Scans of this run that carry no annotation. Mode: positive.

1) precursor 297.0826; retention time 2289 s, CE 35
{"peaks": [[281.082,100],[279.149,7]]}

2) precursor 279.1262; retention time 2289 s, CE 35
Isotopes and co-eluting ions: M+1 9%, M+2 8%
{"peaks": [[234.999,100],[193.117,70],[262.937,54],[220.973,41],[207.146,22],[253.021,20],[261.197,19],[209.127,12],[204.923,11],[237.085,6],[149.034,5],[239.181,4]]}

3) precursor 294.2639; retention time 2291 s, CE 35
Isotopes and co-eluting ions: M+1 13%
{"peaks": [[249.051,100],[277.206,19],[250.062,14],[275.218,13]]}

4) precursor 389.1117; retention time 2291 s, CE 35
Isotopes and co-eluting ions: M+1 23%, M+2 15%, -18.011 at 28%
{"peaks": [[297.008,100],[371.058,26],[325.001,9],[149.043,9],[343.088,8],[344.093,7],[167.066,6],[223.135,5],[326.133,5]]}

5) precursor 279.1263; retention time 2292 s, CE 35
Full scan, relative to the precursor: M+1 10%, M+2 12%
{"peaks": [[235.060,100],[193.086,77],[221.028,48],[263.165,42],[207.135,21],[261.231,19],[252.987,19],[208.973,10],[237.053,6],[201.136,6],[204.880,6],[149.119,5],[243.260,4]]}

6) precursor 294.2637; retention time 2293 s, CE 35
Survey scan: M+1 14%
{"peaks": [[249.058,100],[277.059,27],[275.125,12],[250.130,8]]}

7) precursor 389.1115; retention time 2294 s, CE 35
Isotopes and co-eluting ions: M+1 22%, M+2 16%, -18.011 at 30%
{"peaks": [[296.959,100],[371.146,30],[343.144,15],[149.118,12],[325.203,11],[326.174,10],[166.902,8],[372.150,8],[344.273,6],[307.013,6],[223.194,6],[370.398,6]]}

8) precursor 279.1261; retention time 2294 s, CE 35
{"peaks": [[234.944,100],[193.100,68],[263.089,51],[221.024,45],[207.116,20],[253.026,19],[261.162,13],[204.894,10],[237.072,8],[209.046,7],[201.244,6],[167.007,5],[149.133,5]]}

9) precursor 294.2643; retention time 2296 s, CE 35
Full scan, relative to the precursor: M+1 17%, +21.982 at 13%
{"peaks": [[249.089,100],[277.030,23],[250.164,10],[275.136,10]]}

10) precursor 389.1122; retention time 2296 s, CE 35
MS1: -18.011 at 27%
{"peaks": [[296.969,100],[371.180,22],[325.027,15],[342.898,13],[149.097,10],[166.990,9],[344.014,7],[326.066,5],[223.220,5]]}

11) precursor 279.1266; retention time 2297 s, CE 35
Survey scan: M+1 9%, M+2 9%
{"peaks": [[235.039,100],[193.083,75],[263.094,47],[221.056,33],[207.148,17],[261.142,15],[253.011,14],[209.134,14],[237.059,8],[205.060,8],[201.091,7],[149.158,5]]}

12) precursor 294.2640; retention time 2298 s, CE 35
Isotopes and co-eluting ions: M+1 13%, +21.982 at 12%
{"peaks": [[249.034,100],[250.103,13],[275.219,10],[259.269,4]]}

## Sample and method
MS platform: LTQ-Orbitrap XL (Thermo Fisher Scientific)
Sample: blank injection
Study: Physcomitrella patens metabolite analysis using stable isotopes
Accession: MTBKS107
